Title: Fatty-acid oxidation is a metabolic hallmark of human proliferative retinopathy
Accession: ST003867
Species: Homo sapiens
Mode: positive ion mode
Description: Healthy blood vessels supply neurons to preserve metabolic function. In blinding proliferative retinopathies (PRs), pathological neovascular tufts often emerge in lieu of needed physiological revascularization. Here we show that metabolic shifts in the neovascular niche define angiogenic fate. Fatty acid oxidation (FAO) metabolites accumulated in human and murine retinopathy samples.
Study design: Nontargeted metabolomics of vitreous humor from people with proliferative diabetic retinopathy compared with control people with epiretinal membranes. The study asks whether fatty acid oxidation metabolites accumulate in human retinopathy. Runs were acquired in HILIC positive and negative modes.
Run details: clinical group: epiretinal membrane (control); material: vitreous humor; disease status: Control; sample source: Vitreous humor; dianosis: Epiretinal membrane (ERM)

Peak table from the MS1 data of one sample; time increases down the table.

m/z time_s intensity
135.003 389 5.0e5
523.855 389 1.2e5
150.091 389 4.2e5
168.102 389 2.8e5
285.290 389 1.8e5
151.075 389 9.0e4
385.379 390 7.0e5
136.048 390 6.1e5
475.326 390 5.9e5
265.090 390 9.7e4
681.494 390 8.2e4
172.170 390 8.0e4
364.121 390 7.6e4
157.084 391 1.5e5
498.402 391 1.4e5
184.144 391 1.3e5
100.112 392 1.2e6
130.159 392 8.4e5
217.107 392 5.7e5
217.015 392 3.6e5
138.091 392 2.9e5
219.013 392 1.6e5
459.280 392 1.4e5
125.090 392 1.4e5
172.133 392 1.0e5
214.085 392 6.9e4
83.085 392 1.7e5
144.138 392 1.1e5
132.102 392 7.8e4
481.262 392 7.1e4
186.149 392 7.0e4
149.107 393 4.5e5
116.082 393 8.0e4
132.077 393 2.1e5
130.050 393 1.6e5
214.085 393 9.7e4
171.993 393 7.4e4
137.045 394 4.6e5
279.174 394 1.1e5
213.991 394 6.9e4
